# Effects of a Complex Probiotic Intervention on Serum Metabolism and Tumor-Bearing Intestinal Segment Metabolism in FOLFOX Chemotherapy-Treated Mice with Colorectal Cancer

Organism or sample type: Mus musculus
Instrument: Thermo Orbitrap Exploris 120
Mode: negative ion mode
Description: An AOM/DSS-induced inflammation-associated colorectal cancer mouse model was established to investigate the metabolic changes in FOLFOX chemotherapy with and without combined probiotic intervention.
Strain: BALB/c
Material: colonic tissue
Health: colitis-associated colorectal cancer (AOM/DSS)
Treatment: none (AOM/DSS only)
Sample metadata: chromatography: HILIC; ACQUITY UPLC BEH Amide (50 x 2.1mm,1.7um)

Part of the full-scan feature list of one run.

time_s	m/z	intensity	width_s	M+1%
18	297.112	2.9e6	3	-
18	247.027	2.3e6	2	-
18	758.473	1.5e6	3	-
18	736.489	1.5e6	5	-
19	771.514	2.7e8	2	47
19	773.529	2.3e8	2	45
19	331.263	1.9e8	3	23
19	769.499	1.1e8	3	-
19	110.975	7.8e7	2	-
19	355.262	2.3e7	2	-
19	357.278	2.1e7	2	25
19	762.504	2.1e7	3	54
19	137.024	2.0e7	2	-
19	786.504	2.0e7	3	62
19	359.294	1.8e7	2	32
19	333.279	1.5e7	2	23
19	740.520	1.3e7	4	35
19	337.310	1.1e7	3	21
19	738.505	1.0e7	3	38
19	687.556	8.7e6	2	-
19	789.502	7.3e6	3	-
19	765.503	7.1e6	3	41
19	335.295	5.9e6	3	-
19	801.560	5.8e6	3	-
19	790.539	5.7e6	3	37
19	80.965	4.2e6	2	-
19	339.326	4.2e6	2	-
19	743.521	3.9e6	3	37
19	360.221	3.7e6	2	-
19	761.530	3.6e6	2	-
19	712.490	2.5e6	4	-
19	303.231	1.6e9	3	22
19	281.247	9.0e8	5	19
19	327.231	7.6e8	3	25
19	279.231	6.4e8	5	20
19	319.226	2.4e8	2	21
19	305.247	2.2e8	3	21
19	283.263	2.0e8	6	20
19	607.470	1.2e8	3	44
19	631.470	1.1e8	2	53
19	329.247	1.1e8	3	25
19	747.515	6.8e7	2	46
19	585.486	6.2e7	4	37
19	561.486	5.2e7	3	40
19	609.485	4.9e7	2	38
19	563.502	4.7e7	2	36
19	655.469	4.1e7	2	-
19	583.470	4.0e7	3	40
19	309.278	3.9e7	4	-
19	307.263	3.7e7	5	-
19	301.216	3.4e7	2	20
19	347.258	3.1e7	2	-
19	537.487	2.9e7	5	38
19	321.242	2.6e7	2	-
19	587.501	2.6e7	2	40
19	345.242	2.4e7	2	26
19	559.471	2.4e7	5	37
19	535.471	2.2e7	5	37
19	565.517	1.9e7	2	39
19	317.211	1.2e7	4	-
19	613.516	1.1e7	4	-
19	589.518	8.2e6	2	36
19	159.056	7.2e6	3	-
19	539.502	6.6e6	5	-
19	295.263	6.0e6	6	21
19	605.454	5.3e6	5	37
19	182.045	5.3e6	5	-
19	325.216	4.7e6	2	-
19	591.534	4.5e6	2	46
19	557.454	4.3e6	4	-
19	267.113	4.1e6	2	-
19	300.261	4.0e6	3	-
19	661.540	3.8e6	5	-
19	581.453	2.6e6	7	-
19	75.808	2.5e6	2	-
19	297.278	2.5e6	5	-
19	705.506	2.2e6	2	-
19	188.054	1.4e6	2	-
20	255.232	5.7e8	6	18
20	253.216	1.3e8	6	18
20	277.216	3.3e7	5	18
20	635.526	1.4e7	3	35
20	269.247	1.1e7	5	19
20	267.232	9.0e6	5	-
20	637.539	8.1e6	5	46
20	629.453	5.0e6	4	-
20	188.034	4.8e6	5	-
20	653.452	4.1e6	4	-
20	276.028	2.4e6	8	-
20	399.219	2.2e6	6	-
20	634.512	2.1e6	3	-
20	363.207	1.4e6	4	-
20	520.289	5.2e6	3	-
20	377.235	4.2e6	6	-
20	383.196	3.8e6	3	-
20	220.060	2.0e6	3	-
20	645.424	1.6e6	3	-
20	669.424	1.5e6	4	-
21	492.258	3.2e7	3	29
21	516.258	2.2e7	3	34
21	470.274	1.0e7	4	25
21	468.258	7.3e6	4	28
21	494.275	4.6e6	3	22
21	518.274	3.7e6	3	32
21	474.260	2.3e6	11	26
22	476.276	1.2e7	10	23
22	241.216	9.6e6	6	15
22	257.238	8.8e6	6	10
22	511.471	7.5e6	5	-
22	160.040	7.0e6	5	9
22	509.455	4.5e6	5	-
22	255.245	4.4e6	4	-
22	520.245	3.6e6	9	33
22	375.219	2.8e6	5	23
22	496.245	1.9e6	5	23
22	793.537	1.5e6	11	60
22	227.201	4.9e7	5	14
22	251.015	4.1e7	5	7
22	119.976	2.9e7	5	3
22	223.996	1.3e7	4	9
22	127.998	1.1e7	5	-
22	188.019	5.8e6	5	-
22	444.258	5.1e6	4	33
22	116.035	2.3e6	5	-
22	790.506	2.2e6	7	54
22	88.004	2.2e6	13	-
22	145.014	1.9e6	5	-
22	112.954	1.6e6	3	-
22	231.113	1.4e6	5	-
22	536.284	1.3e6	3	-
23	508.253	9.8e6	3	28
23	199.169	7.4e6	3	13
23	271.227	7.1e6	6	17
23	532.253	5.0e6	3	-
23	225.185	3.8e6	5	18
23	743.520	2.6e6	11	-
23	373.258	2.4e6	4	-
23	741.507	1.8e6	8	36
23	399.273	1.8e6	4	-
23	197.154	1.5e6	3	-
23	177.040	1.4e6	4	-
23	397.258	1.4e6	4	-
23	767.516	1.3e6	13	-
24	122.975	1.7e7	7	-
24	769.498	4.4e6	3	-
24	797.530	3.6e6	3	-
24	807.515	3.4e6	8	49
24	358.241	2.7e6	2	-
24	190.050	2.6e6	4	-
24	321.232	2.2e6	3	-
24	382.222	2.1e6	3	-
24	254.053	1.6e6	3	-
24	355.203	1.5e6	3	-
24	404.204	1.3e6	5	-
24	747.515	4.4e7	3	44
24	295.226	3.2e7	3	19
24	297.242	1.0e7	3	23
24	745.499	6.9e6	3	46
24	446.191	6.4e6	3	27
24	293.211	5.4e6	3	18
24	171.138	4.9e6	3	-
24	433.270	4.5e6	4	-
24	363.251	4.5e6	3	-
24	883.531	4.4e6	9	50
24	368.261	3.7e6	2	-
24	783.515	3.3e6	8	50
24	163.039	3.3e6	3	-
24	761.531	3.2e6	4	-
24	83.058	1.8e6	2	-
24	759.514	1.3e6	9	56
25	157.123	3.3e7	3	10
25	293.175	2.8e7	3	20
25	407.255	1.5e7	3	-
25	359.221	8.8e6	3	-
25	281.211	3.2e6	3	-
25	236.104	3.1e6	3	-
25	342.246	2.8e6	2	23
25	356.170	2.7e6	3	-
25	361.236	2.7e6	5	-
25	221.154	2.5e6	3	-
25	269.211	2.2e6	5	-
25	169.123	1.4e6	3	-
26	268.030	2.0e7	4	7
26	279.195	1.3e7	3	20
26	335.221	1.1e7	3	23
26	173.008	8.8e6	3	6
26	205.034	7.0e6	3	8
26	236.004	6.6e6	5	7
26	129.055	5.4e6	13	7
26	241.011	4.6e6	4	8
26	337.236	2.8e6	8	24
26	112.988	2.2e6	5	-
26	142.998	2.1e6	3	-
26	241.072	1.3e6	2	-
26	158.201	6.5e6	3	-
26	143.107	4.1e6	3	-
26	99.008	3.2e6	11	-
26	129.019	2.1e6	9	-
26	311.221	1.9e6	4	24
27	340.117	2.5e6	3	-
27	286.958	1.8e6	3	-
27	277.122	1.5e6	3	-
28	435.286	6.6e6	3	25
28	80.916	4.5e6	3	-
28	78.919	4.2e6	3	-
28	284.960	1.6e6	3	-
28	409.271	7.4e6	3	24
28	297.133	1.3e6	3	-
29	146.965	3.9e6	6	-
29	254.014	1.6e6	5	-
29	313.237	1.4e6	3	20
30	351.217	6.4e6	4	19
30	414.212	5.3e6	3	22
30	125.035	2.1e6	2	-
30	333.206	1.6e6	4	23
32	379.014	4.6e7	3	14
32	189.003	4.2e7	3	6
32	117.019	2.9e7	3	4
32	122.975	2.0e7	28	2
32	161.008	1.3e7	3	5
32	71.014	1.1e7	3	3
32	119.976	9.5e6	13	-
32	312.986	5.2e6	3	-
32	400.996	4.6e6	3	17
32	288.928	4.5e6	3	13
32	666.287	4.3e6	3	33
32	628.962	4.1e6	3	20
32	329.011	3.8e6	3	-
32	612.988	3.3e6	3	21
32	606.980	2.3e6	3	-
32	199.022	2.1e6	3	-
32	344.985	2.0e6	3	-
32	416.970	2.0e6	3	-
32	257.027	1.7e6	3	-
32	210.985	1.5e6	3	-
32	196.010	8.5e6	4	-
33	89.024	3.3e7	5	4
34	115.076	5.5e6	3	7
34	248.079	1.6e6	3	28
34	111.019	1.3e8	3	4
34	920.609	1.5e6	2	-
35	824.578	3.2e6	3	48
35	353.232	2.8e6	5	26
35	115.040	2.7e6	12	-
35	852.609	2.3e6	3	47
35	194.048	2.0e6	3	-
35	871.575	1.4e6	3	62
35	850.594	1.4e6	3	44
36	772.525	2.0e7	3	54
36	868.604	1.7e7	3	51
36	774.540	1.5e7	3	46
36	866.588	6.1e6	3	52
36	776.555	5.8e6	4	43
36	892.606	3.3e6	3	61
36	746.509	4.3e7	3	47
36	748.524	3.7e7	3	45
36	750.540	2.3e7	3	46
36	149.060	1.1e7	3	11
36	864.572	4.2e6	4	54
36	770.510	3.1e6	3	53
36	778.572	2.8e6	4	48
36	82.946	2.1e6	3	-
36	736.525	1.9e6	3	46
36	83.170	1.5e6	3	-
36	241.082	1.5e6	3	-
36	826.594	1.3e6	3	38
37	722.509	5.3e7	3	46
37	840.572	2.4e7	3	49
37	790.535	1.2e7	3	50
37	557.286	3.0e6	4	28
37	165.055	2.7e6	3	10
37	80.279	2.6e6	3	-
37	720.494	1.8e6	3	48
37	843.547	1.7e6	4	57
38	766.536	3.1e7	4	46
38	764.520	1.6e7	4	44
38	844.603	8.7e6	4	48
38	788.520	8.3e6	4	44
38	555.270	6.6e6	4	36
38	786.504	3.4e6	6	49
38	726.541	2.9e6	4	42
38	422.326	2.8e6	3	-
38	794.572	2.6e6	5	46
38	559.302	1.6e6	4	40
38	85.171	1.4e6	4	-
38	523.244	1.3e6	7	-
38	155.020	1.3e6	6	-
38	762.505	1.6e7	5	44
38	512.266	3.5e6	3	29
38	531.271	3.1e6	3	29
39	816.572	2.3e7	6	49
39	738.505	1.3e7	7	45
39	818.588	1.2e7	7	45
39	700.526	3.7e6	7	38
39	698.510	2.1e6	5	44
40	740.520	7.6e6	8	43
40	509.286	7.6e6	4	28
40	819.548	1.8e6	11	58
40	171.102	1.3e6	9	-
40	329.232	1.3e6	7	16
40	742.536	6.7e6	7	43
40	351.216	5.4e6	5	23
40	414.211	3.5e6	5	27
40	507.271	3.2e6	5	24
40	101.060	2.6e6	3	-
40	121.029	2.6e6	5	-
41	792.575	7.4e6	9	49
42	131.071	1.3e6	5	-
43	714.505	6.2e6	5	42
43	716.520	3.2e6	5	40
44	498.288	2.2e6	7	28
44	479.276	1.9e6	26	28
44	389.268	1.7e6	3	27
44	151.061	1.6e6	4	-
44	789.503	1.3e6	4	-
44	180.033	6.5e6	4	6
45	87.008	4.0e7	8	3
46	242.175	3.6e6	3	13
46	367.098	2.8e6	8	15
46	102.019	2.4e6	15	-
46	87.008	3.8e7	3	3
46	190.035	4.4e6	15	7
46	278.051	2.4e6	6	11
47	253.030	7.2e6	19	-
47	236.004	4.3e6	22	-
47	279.080	1.3e6	6	13
48	94.980	1.7e6	22	-
48	137.986	6.5e6	7	3
51	87.045	7.5e6	3	5
52	197.031	1.7e7	4	6
52	129.019	2.4e6	22	-
52	254.014	1.2e7	19	7
52	483.271	3.0e6	8	26
52	233.029	1.5e6	21	-
52	205.028	1.3e6	20	-
53	141.016	5.1e6	11	-
53	99.008	2.1e6	26	-
54	155.001	1.5e6	25	-
59	116.928	2.1e6	26	-
60	156.990	1.9e6	21	5
62	141.016	5.6e6	10	-
62	391.284	5.0e6	7	25
62	383.242	1.9e6	6	23
64	165.055	3.2e6	4	10
65	146.965	3.2e6	12	-
66	226.011	8.5e6	6	7
66	124.991	2.2e6	5	-
66	119.946	1.7e6	4	-
66	300.038	9.5e6	5	9
66	427.260	6.4e6	4	27
66	185.021	4.0e6	5	6
66	419.219	2.1e6	4	22
66	181.000	1.7e6	11	5
67	92.928	4.4e6	15	-
67	108.901	3.0e6	7	-
67	94.925	3.0e6	15	-
67	110.899	2.0e6	7	-
68	306.057	1.3e7	4	10
68	279.037	1.6e8	4	10
68	243.061	3.0e7	4	10
68	173.008	3.2e6	8	7
69	208.985	7.7e6	7	7
69	142.998	2.7e6	16	6
75	135.031	5.3e7	3	5
75	171.007	1.5e7	6	5
76	166.017	3.8e7	4	4
76	178.017	5.6e6	4	-
77	135.031	4.6e7	3	-
77	302.065	1.6e7	4	10
77	173.986	7.2e6	3	6
77	152.002	5.1e6	3	4
77	196.028	2.2e6	2	-
77	129.996	1.7e6	3	-
78	226.995	2.5e7	10	7
78	237.090	9.0e6	3	-
78	213.016	3.6e6	10	-
78	766.538	3.3e6	25	46
78	722.511	2.5e6	25	48
78	181.000	2.2e6	6	6
78	277.155	2.1e6	4	17
78	750.542	2.1e6	25	48
78	221.029	1.8e6	5	8
78	883.531	1.7e6	23	49
78	748.525	1.7e6	21	41
78	71.014	1.6e6	4	-
78	794.539	1.4e6	7	79
78	746.510	1.3e6	20	65
78	226.011	6.8e6	7	-
78	122.975	5.5e6	10	-
78	306.057	4.3e6	5	10
78	228.008	2.3e6	7	-
78	762.504	1.7e6	18	45
78	740.521	1.4e6	24	40
78	117.019	1.4e6	35	-
78	329.084	1.4e6	4	-
78	119.976	1.4e6	9	-
79	119.946	1.6e6	17	-
80	134.894	6.9e6	9	-
80	254.014	4.4e6	27	-
80	311.222	3.2e6	6	21
